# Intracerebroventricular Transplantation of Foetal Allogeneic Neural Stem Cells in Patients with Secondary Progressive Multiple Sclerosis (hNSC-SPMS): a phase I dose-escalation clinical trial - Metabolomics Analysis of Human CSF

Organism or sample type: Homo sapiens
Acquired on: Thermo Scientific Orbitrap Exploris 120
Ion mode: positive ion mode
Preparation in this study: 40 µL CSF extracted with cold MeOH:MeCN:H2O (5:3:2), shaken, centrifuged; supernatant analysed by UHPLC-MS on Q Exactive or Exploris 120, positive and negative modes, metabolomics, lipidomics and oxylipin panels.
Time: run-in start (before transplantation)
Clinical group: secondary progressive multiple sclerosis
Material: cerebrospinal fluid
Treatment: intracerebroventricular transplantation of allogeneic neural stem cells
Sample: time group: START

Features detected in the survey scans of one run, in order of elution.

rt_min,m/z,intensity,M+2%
3.21,635.0727,2.6e5,39
3.21,702.8640,2.2e5,-
3.21,608.8773,2.1e5,-
3.21,217.1047,7.8e4,-
3.22,663.1402,1.7e5,39
3.22,597.1167,9.6e4,29
3.22,334.3105,9.6e4,-
3.22,218.9197,7.5e4,-
3.22,105.9537,9.9e4,-
3.23,841.1577,6.1e4,-
3.23,840.1579,6.0e4,-
3.23,580.1058,4.3e4,-
3.23,845.1133,1.1e5,56
3.24,521.2037,2.1e5,21
3.24,715.1541,6.3e4,-
3.24,85.0762,6.6e5,-
3.24,859.1651,1.7e5,-
3.24,709.1485,9.4e4,55
3.24,800.1630,8.8e4,-
3.24,268.6609,4.8e4,-
3.24,794.2070,4.5e4,56
3.24,140.0683,1.8e5,-
3.24,860.1657,1.7e5,29
3.24,797.3797,1.5e5,32
3.24,595.1559,1.2e5,-
3.24,801.1613,9.4e4,-
3.24,248.1476,8.6e4,-
3.24,935.1632,8.2e4,72
3.24,267.2683,6.1e4,-
3.25,99.0555,7.5e5,-
3.25,124.0871,6.7e5,-
3.25,113.0711,6.6e5,-
3.25,83.0605,6.3e5,-
3.25,123.0793,2.8e5,-
3.25,87.0918,2.0e5,-
3.25,140.0819,1.8e5,-
3.25,128.1183,1.8e5,-
3.25,126.1027,1.7e5,-
3.25,163.0978,1.3e5,-
3.25,110.0715,1.2e5,-
3.25,479.3709,1.2e5,-
3.25,111.0919,1.0e5,-
3.25,97.0762,9.7e4,-
3.25,101.0712,8.7e4,-
3.25,122.0714,8.4e4,-
3.25,107.0606,8.3e4,-
3.25,95.0605,8.0e4,-
3.25,98.0715,7.1e4,-
3.25,112.0871,6.9e4,-
3.25,82.0526,5.9e4,-
3.25,153.1135,5.0e4,-
3.25,381.2975,4.9e4,-
3.25,138.1026,4.8e4,-
3.25,101.0348,4.4e4,-
3.25,630.1747,5.0e5,32
3.25,725.0991,9.8e4,39
3.26,763.0840,2.7e5,49
3.26,703.1174,2.7e5,39
3.26,657.1127,1.5e5,34
3.26,639.1013,1.4e5,35
3.26,655.1045,9.0e4,-
3.26,785.0659,8.6e4,38
3.26,567.0615,4.0e4,-
3.26,783.1675,3.4e5,43
3.26,778.2119,8.1e4,47
3.26,717.0788,7.2e4,-
3.27,664.2861,4.6e5,26
3.27,702.2141,6.2e5,45
3.27,709.1678,2.3e5,20
3.27,114.0735,2.0e5,-
3.27,915.1965,5.5e4,-
3.27,933.2041,4.4e4,-
3.28,775.1570,2.5e5,47
3.28,931.2048,7.3e4,-
3.28,729.1518,6.1e4,-
3.28,730.1517,4.7e4,-
3.28,651.1450,4.5e4,-
3.28,912.1976,1.5e5,-
3.29,840.1578,5.6e4,-
3.29,617.1195,7.5e5,31
3.29,595.1376,3.3e5,-
3.29,845.1131,1.6e5,65
3.29,111.0204,1.5e5,-
3.29,654.2104,6.3e5,37
3.29,331.2844,5.1e5,-
3.29,668.1772,2.0e5,-
3.30,705.1352,1.7e5,-
3.30,429.0889,5.1e5,-
3.30,770.1261,3.2e5,-
3.31,299.0618,6.5e5,-
3.31,308.0257,5.3e5,-
3.31,322.0779,4.0e5,-
3.31,373.0806,3.7e5,-
3.31,207.0323,3.3e5,-
3.31,770.8521,3.0e5,-
3.31,838.8387,1.6e5,-
3.31,243.0711,1.3e5,-
3.31,281.0475,1.2e5,-
3.31,264.0903,4.5e5,-
3.31,167.0554,3.9e5,-
3.31,242.0738,3.5e5,-
3.31,281.0519,2.6e5,-
3.31,692.1087,2.1e5,-
3.31,375.0952,1.7e5,-
3.31,299.0793,1.6e5,-
3.31,79.0291,1.3e5,-
3.32,190.0714,2.7e5,-
3.32,298.0820,2.6e5,-
3.32,80.0370,2.6e5,-
3.32,73.0465,2.4e5,-
3.32,597.1364,2.0e5,-
3.32,603.1039,1.8e5,-
3.32,249.0585,1.8e5,-
3.32,149.0448,1.5e5,-
3.32,177.0396,1.4e5,-
3.32,430.0896,1.2e5,-
3.32,250.0557,1.1e5,-
3.32,761.5892,1.4e5,-
3.33,769.1253,5.2e5,-
3.33,463.1307,4.8e5,-
3.33,331.2843,4.1e5,-
3.33,114.0735,3.6e5,-
3.33,69.0447,1.7e5,-
3.33,82.0527,1.4e5,-
3.33,521.1367,9.8e4,-
3.34,486.1126,3.2e5,-
3.34,247.1666,2.3e5,-
3.34,447.0995,1.4e5,-
3.34,876.5706,1.4e5,-
3.34,67.0416,9.3e4,-
3.34,145.9792,8.4e4,-
3.34,112.0181,6.1e4,-
3.34,80.0495,6.1e5,-
3.34,707.1694,4.2e5,-
3.34,702.2141,2.4e5,-
3.34,691.1375,2.4e5,-
3.34,103.9556,1.7e5,-
3.34,917.1529,1.4e5,-
3.34,719.2054,1.3e5,-
3.34,170.0963,9.0e4,-
3.34,704.2117,8.1e4,-
3.35,554.1762,5.3e5,-
3.35,686.1826,2.1e5,-
3.35,556.1727,1.4e5,-
3.35,174.1277,1.3e5,-
3.35,693.1365,9.2e4,-
3.35,105.9538,9.1e4,-
3.35,688.1810,6.0e4,-
3.35,75.0998,5.4e4,-
3.35,853.1343,5.1e4,-
3.35,721.2041,4.4e4,-
3.35,780.1911,5.4e5,59
3.35,693.1170,2.7e5,33
3.35,746.1545,9.0e4,-
3.35,213.1418,6.3e4,-
3.35,671.1352,4.2e4,-
3.36,124.0871,6.1e5,-
3.36,113.0711,6.0e5,-
3.36,108.0683,4.6e4,-
3.37,386.2751,1.6e5,-
3.37,248.1476,1.1e5,-
3.37,267.2683,5.2e4,-
3.37,341.3051,6.7e5,3
3.37,140.0683,2.0e5,-
3.37,739.6067,1.9e5,-
3.37,449.2851,8.2e4,-
3.37,565.4295,6.7e4,-
3.37,268.6609,4.1e4,-
3.38,581.1705,4.3e4,-
3.39,147.9836,1.3e5,-
3.39,932.2026,6.5e4,-
3.39,845.1132,3.3e5,59
3.39,804.2274,6.2e4,-
3.39,723.1645,5.6e4,-
3.39,373.0807,4.4e4,-
3.40,85.0762,5.9e5,-
3.40,124.0871,5.2e5,-
3.40,99.0555,4.4e5,-
3.40,619.0986,3.8e5,36
3.40,83.0605,3.7e5,-
3.40,614.1432,1.9e5,37
3.40,123.0792,1.6e5,-
3.40,110.0715,1.4e5,-
3.40,805.1495,1.2e5,78
3.40,140.0819,1.1e5,-
3.40,806.2445,1.1e5,58
3.40,840.1576,9.1e4,75
3.40,411.0939,8.9e4,-
3.40,657.2269,8.4e4,-
3.40,96.0684,8.4e4,-
3.40,101.0711,8.1e4,-
3.40,799.1420,7.6e4,64
3.40,480.1573,7.1e4,-
3.40,931.2027,6.0e4,-
3.40,95.0605,5.8e4,-
3.40,122.0714,5.6e4,-
3.40,107.0606,5.5e4,-
3.40,770.1346,4.9e4,-
3.40,881.1664,4.1e4,-
3.40,98.0714,4.0e4,-
3.40,701.1380,6.0e4,40
3.41,817.1937,2.2e5,66
3.41,103.9555,1.8e5,-
3.41,87.0918,1.7e5,-
3.41,126.1027,1.3e5,-
3.41,111.0919,1.1e5,-
3.41,97.0762,1.0e5,-
3.41,880.2640,8.0e4,72
3.41,112.0871,7.3e4,-
3.41,555.1763,2.1e5,-
3.41,145.9792,6.8e4,-
3.41,332.2877,5.0e4,-
3.41,105.0425,4.5e4,-
3.41,878.2470,4.1e4,-
3.42,702.2141,4.8e5,36
3.42,626.2160,2.0e5,-
3.42,649.1246,1.3e5,45
3.42,422.8821,4.1e4,-
3.42,128.1184,1.5e5,-
3.42,631.1717,1.0e5,-
3.42,179.0927,4.9e4,-
3.42,596.1380,3.9e4,-
3.43,559.0955,1.5e5,27
3.43,329.1596,7.7e4,-
3.43,554.1402,5.6e4,-
3.43,685.1872,4.4e4,-
3.43,176.1056,4.2e4,-
3.43,521.1184,7.8e4,27
3.43,171.1492,5.8e4,-
3.43,653.4413,4.1e4,-
3.43,503.1079,4.1e4,-
3.44,670.4684,4.8e5,10
3.44,691.3976,7.0e4,-
3.44,655.1333,6.3e4,47
3.44,653.1248,4.4e4,-
3.44,835.1238,2.8e5,-
3.44,698.4998,5.2e4,-
3.45,745.1543,1.1e5,62
3.45,110.5218,4.3e4,-
3.45,857.1059,6.3e4,51
3.46,83.0605,2.2e5,-
3.46,836.1241,1.8e5,-
3.46,727.1434,9.6e4,40
3.46,859.1294,9.4e4,65
3.46,693.1174,2.2e5,-
3.46,837.1217,1.6e5,18
3.46,877.1605,1.2e5,-
3.46,854.1742,7.1e4,65
3.46,855.2062,4.5e4,-
3.46,942.2284,4.1e4,-
3.47,709.1482,4.7e4,-
3.47,688.1621,1.3e5,42
3.47,695.1147,1.0e5,-
3.47,879.1602,8.3e4,26
3.47,940.2306,5.4e4,-
3.48,799.1412,8.7e4,-
3.48,776.2327,6.2e4,-
3.48,779.2126,6.2e5,35
3.48,805.1498,9.4e4,34
3.48,141.9586,4.9e4,-
3.49,760.2016,7.2e4,-
3.49,99.0555,3.6e5,-
3.49,124.0870,3.2e5,-
3.49,83.0605,2.9e5,-
3.49,216.9227,1.9e5,-
3.49,101.0711,8.9e4,-
3.49,163.0978,7.5e4,-
3.49,218.9197,6.3e4,-
3.49,153.1135,4.3e4,-
3.50,761.2025,4.5e4,-
3.50,110.5218,4.3e4,-
3.51,671.1354,5.7e4,-
3.51,672.1358,5.1e4,-
3.52,743.2604,4.1e5,44
3.52,530.0848,8.1e4,-
3.52,524.1293,8.8e4,-
3.53,738.3049,1.6e5,39
3.53,507.1027,4.9e4,-
3.53,529.0847,1.9e5,-
3.53,724.1643,6.5e4,-
3.53,531.0813,4.3e4,-
3.53,223.9884,4.3e4,-
3.53,109.0226,4.0e4,-
3.54,767.1362,3.9e5,56
3.54,593.1580,2.5e5,34
3.54,889.2333,1.8e5,-
3.54,270.9777,1.0e5,-
3.54,431.0681,6.8e4,-
3.54,488.1095,4.9e4,-
3.55,952.3042,7.6e4,-
3.55,892.2320,7.5e4,-
3.55,780.1913,4.5e5,50
3.55,703.4550,3.6e5,-
3.55,935.2210,1.6e5,-
3.55,698.4995,1.3e5,-
3.55,141.1023,6.6e4,-
3.55,727.1435,6.2e4,45
3.55,668.1774,5.9e4,-
3.55,127.0867,4.2e4,-
3.56,686.2190,5.9e4,-
3.56,669.1747,4.9e4,-
3.56,950.2860,4.7e4,-
3.56,116.1435,4.6e4,-
3.56,952.2090,4.3e4,53
3.56,284.2949,4.2e4,-
3.56,890.2340,1.7e5,-
3.56,667.1770,1.1e5,-
3.56,954.3024,5.5e4,-
3.56,936.2204,5.3e4,-
3.56,691.1748,5.3e4,-
3.56,951.2862,4.8e4,-
3.56,893.2302,4.7e4,-
3.56,705.4617,4.1e4,-
3.56,737.1593,3.9e4,-
3.57,692.1752,4.0e4,-
3.57,693.1725,3.9e4,-
3.57,121.9663,3.3e5,-
3.57,103.9555,1.6e5,-
3.58,310.3105,5.6e5,-
3.58,147.9837,1.7e5,-
3.58,946.2005,1.5e5,55
3.58,647.1664,1.1e5,-
3.58,431.9173,9.1e4,-
3.58,124.0870,3.4e5,-
3.58,83.0605,2.9e5,-
3.58,363.9298,7.6e4,-
3.58,951.2089,5.6e4,-
3.58,642.2106,5.1e4,-
3.59,785.1661,8.3e4,-
3.59,945.2000,1.7e5,-
3.59,135.0029,1.1e5,-
3.60,880.8264,4.1e4,-
3.61,718.2092,4.4e5,42
3.61,163.0978,1.4e5,-
3.61,165.1134,7.4e4,-
3.61,95.0605,5.9e4,-
3.61,99.0919,4.9e4,-
3.61,85.0762,7.6e5,-
3.61,124.0871,4.4e5,-
3.61,113.0711,3.9e5,-
3.61,83.0605,3.8e5,-
3.61,128.1184,2.6e5,-
3.61,87.0918,2.6e5,-
3.61,126.1027,1.8e5,-
3.61,111.0919,1.4e5,-
3.61,110.0715,1.3e5,-
3.61,101.0711,1.3e5,-
3.61,97.0762,1.2e5,-
3.61,112.0871,8.5e4,-
3.61,153.1135,7.4e4,-
3.61,82.0527,5.6e4,-
3.61,125.0710,5.3e4,-
3.61,138.1026,4.4e4,-
3.61,110.5219,4.3e4,-
3.61,843.1339,4.3e4,-
3.61,108.0684,4.1e4,-
3.61,167.1291,3.9e4,-
3.61,228.9557,6.3e4,-
3.61,700.2349,4.3e4,41
3.62,498.9015,6.3e5,-
3.62,472.9021,2.0e5,-
3.62,352.8976,8.4e4,-
3.62,567.8923,4.4e4,-
3.62,294.9390,5.4e5,-
3.62,147.9836,1.7e5,-
3.62,793.2254,4.2e4,-
3.63,427.2205,5.5e4,-
3.64,669.1563,4.8e5,39
3.64,610.1847,2.1e5,34
3.64,777.1362,7.8e4,47
3.64,536.1656,3.9e5,24
3.64,732.2239,4.6e4,45
3.65,762.1810,3.5e5,55
3.65,693.1173,3.2e5,35
3.65,688.1616,2.5e5,38
3.65,767.1366,1.9e5,42
3.65,541.1212,1.5e5,21
3.65,174.1277,1.3e5,-
3.65,158.0964,1.0e5,-
3.65,88.0758,6.4e4,-
3.65,118.1228,4.1e4,-
3.65,859.1286,4.0e4,-
3.65,80.0495,7.1e5,-
3.65,817.2795,8.1e4,-
3.65,100.1123,6.1e4,-
3.65,483.1337,4.5e4,-
3.65,827.2436,4.3e4,-
3.67,808.2628,1.4e5,-
3.67,225.0605,1.2e5,-
3.68,780.1917,5.4e5,-
3.68,804.2456,3.0e5,-
3.68,768.1592,1.6e5,-
3.68,745.1526,9.4e4,-
3.68,217.1047,9.3e4,-
3.68,67.0416,8.6e4,-
3.68,873.1548,8.5e4,-
3.68,407.0663,6.7e4,-
3.68,224.0669,6.0e4,-
3.68,474.9404,5.7e4,-
3.68,624.8477,4.7e4,-
